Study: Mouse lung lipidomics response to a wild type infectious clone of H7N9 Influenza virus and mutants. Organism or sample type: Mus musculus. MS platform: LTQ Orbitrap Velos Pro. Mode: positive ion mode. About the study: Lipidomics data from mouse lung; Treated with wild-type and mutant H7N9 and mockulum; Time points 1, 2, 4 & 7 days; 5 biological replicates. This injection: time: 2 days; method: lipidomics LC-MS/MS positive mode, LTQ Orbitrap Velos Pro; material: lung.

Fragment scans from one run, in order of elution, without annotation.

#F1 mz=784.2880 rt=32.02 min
611.1468 , 100
421.3723 , 95
643.6693 , 93
765.7253 , 69
766.6731 , 68
429.1829 , 43
364.2486 , 38
686.4377 , 35
445.2449 , 31
767.7372 , 30

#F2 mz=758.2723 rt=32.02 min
184.0723 , 100
299.0603 , 54
281.0499 , 40
359.0273 , 36
149.0441 , 35
355.0681 , 27
415.0344 , 23
221.0833 , 22
225.0420 , 16
341.0175 , 15

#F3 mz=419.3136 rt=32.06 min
275.0552 , 100
127.0348 , 61
293.1238 , 20
85.0909 , 20
289.0656 , 19
261.0225 , 17
141.0759 , 15
113.0676 , 10
279.1445 , 5
148.9258 , 5

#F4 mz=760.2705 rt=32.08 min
505.1533 , 100
281.0422 , 90
504.1993 , 80
431.1268 , 63
429.1675 , 50
282.0277 , 47
430.1216 , 44
283.0136 , 43
183.9716 , 40
355.1198 , 37

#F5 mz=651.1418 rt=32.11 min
633.4433 , 100
355.1617 , 72
429.0713 , 49
632.5259 , 48
606.5504 , 35
595.4077 , 34
591.4336 , 34
489.1175 , 34
221.0090 , 32
605.4717 , 32

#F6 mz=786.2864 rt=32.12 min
768.4958 , 100
767.7773 , 64
727.5533 , 49
645.5934 , 48
601.5839 , 47
505.3108 , 45
613.0293 , 34
669.1738 , 34
726.5792 , 30
743.3954 , 25

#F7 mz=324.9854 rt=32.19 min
307.2792 , 100
289.2600 , 26
281.1386 , 10
267.2275 , 9
253.0453 , 9
297.3703 , 9
279.2834 , 8
233.2098 , 7
185.0350 , 7
136.9708 , 6

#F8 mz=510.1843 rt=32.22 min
461.1486 , 100
237.0512 , 16
239.0175 , 13
238.0400 , 6
460.3191 , 5
462.0575 , 2
313.0808 , 2

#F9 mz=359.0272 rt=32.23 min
289.0033 , 100
287.0052 , 61
288.0056 , 19
308.9448 , 12
270.9888 , 11
274.7934 , 11
174.9724 , 10
106.0527 , 10
158.0819 , 9
130.8844 , 9

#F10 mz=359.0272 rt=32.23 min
341.3457 , 100
269.1562 , 64
271.0775 , 64
314.2123 , 46
299.1332 , 43
340.3643 , 36
343.1229 , 31
342.2122 , 27
270.0869 , 24
247.2061 , 21

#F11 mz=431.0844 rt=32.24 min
342.9875 , 100
342.0083 , 18
341.0139 , 17
343.8710 , 4
361.0463 , 4
320.9447 , 4
415.1359 , 3
318.8678 , 2
413.3647 , 1

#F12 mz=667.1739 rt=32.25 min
623.3185 , 100
622.2927 , 24
483.4315 , 17
430.1553 , 15
650.4291 , 14
429.0777 , 8
651.4931 , 7
605.4346 , 5
610.5391 , 4
625.4438 , 4

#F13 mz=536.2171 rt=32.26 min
299.0602 , 100
281.0497 , 72
149.0441 , 63
344.9743 , 36
415.0341 , 17
167.0544 , 15
221.0831 , 14
359.0264 , 13
326.9637 , 9
341.0163 , 8

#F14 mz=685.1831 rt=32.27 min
360.0273 , 100
359.0270 , 82
342.0170 , 67
356.0686 , 64
341.0162 , 57
355.0681 , 49
221.0832 , 47
149.0439 , 43
430.0884 , 38
225.0411 , 33

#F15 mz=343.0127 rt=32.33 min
327.0061 , 100
326.0484 , 58
327.9626 , 54
325.3406 , 40
297.2388 , 22
298.2216 , 17
299.2895 , 8
122.9808 , 8
119.0440 , 8
289.1194 , 7

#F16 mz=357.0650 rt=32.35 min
268.9708 , 100
267.0206 , 20
267.9646 , 12
245.1589 , 11
341.0794 , 10
339.3307 , 8
115.0667 , 6
287.0695 , 6
271.0538 , 4
321.1256 , 3

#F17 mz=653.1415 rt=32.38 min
637.1282 , 100
635.6582 , 74
447.0947 , 47
597.3401 , 43
415.0391 , 27
354.9992 , 26
634.5633 , 26
281.0719 , 17
221.0397 , 17
468.3340 , 16

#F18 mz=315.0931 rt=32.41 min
297.2818 , 100
298.2144 , 53
241.2098 , 38
175.1735 , 20
187.1497 , 19
255.1310 , 19
270.2592 , 18
296.3506 , 16
249.2397 , 14
199.1545 , 11

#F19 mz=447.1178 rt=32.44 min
361.0242 , 100
343.0139 , 62
149.0441 , 39
360.0273 , 19
359.0267 , 15
326.9821 , 13
151.0409 , 11
341.0165 , 9
342.0172 , 8
150.0428 , 5

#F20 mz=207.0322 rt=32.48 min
125.0705 , 100
207.0313 , 82
164.9292 , 8
190.9994 , 5
192.9802 , 4
196.9740 , 3
151.0235 , 3
189.1628 , 2
147.1163 , 2
133.1010 , 1

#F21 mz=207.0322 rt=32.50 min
189.1324 , 100
164.8765 , 53
125.0935 , 25
161.1410 , 24
147.0685 , 18
193.0045 , 14
149.1407 , 10
151.0699 , 9
97.0392 , 8
122.1332 , 8

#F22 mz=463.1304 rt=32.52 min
446.1715 , 100
445.5179 , 46
239.0404 , 38
241.0894 , 16
238.1608 , 15
240.0416 , 12
237.0386 , 10
403.2879 , 9
444.4170 , 6
418.4716 , 6

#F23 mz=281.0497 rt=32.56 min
263.2343 , 100
221.1476 , 18
245.1882 , 18
253.0955 , 18
235.1876 , 15
223.1000 , 12
151.0928 , 10
207.1758 , 9
205.9355 , 6
189.0627 , 5

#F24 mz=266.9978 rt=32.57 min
249.1462 , 100
211.0933 , 40
231.1823 , 26
169.0770 , 17
225.1389 , 16
123.0550 , 14
221.1929 , 13
248.2282 , 11
209.1142 , 10
207.1595 , 9

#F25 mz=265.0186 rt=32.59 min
247.1324 , 100
229.2127 , 17
223.1103 , 16
137.1107 , 16
207.1434 , 15
219.1459 , 14
177.2069 , 12
135.1810 , 11
189.1294 , 11
205.1457 , 11

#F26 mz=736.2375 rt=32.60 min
449.1720 , 100
433.2238 , 75
673.2778 , 58
448.2841 , 46
451.1849 , 45
431.0845 , 38
373.2570 , 34
450.2138 , 31
447.2573 , 29
432.1503 , 29

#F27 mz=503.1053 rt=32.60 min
149.0441 , 100
299.0604 , 69
281.0497 , 56
344.9748 , 45
415.0350 , 34
359.0259 , 23
167.0546 , 19
221.0829 , 19
239.0931 , 10
341.0151 , 9

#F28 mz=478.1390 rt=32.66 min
419.8497 , 100
100.1117 , 88
360.8347 , 52
178.9930 , 47
344.9731 , 45
443.2591 , 41
128.9333 , 40
119.0875 , 39
432.1436 , 38

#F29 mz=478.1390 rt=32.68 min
433.3067 , 100
460.5102 , 44
461.1517 , 37
429.1240 , 18
459.5205 , 14
418.3825 , 7
415.3239 , 6
127.0491 , 5
404.4257 , 5
293.2701 , 4

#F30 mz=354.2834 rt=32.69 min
103.0474 , 100
175.0196 , 72
266.9659 , 46
337.2096 , 36
336.3278 , 11
284.9856 , 4
309.2672 , 4
339.0539 , 2
338.0220 , 2
319.3869 , 1
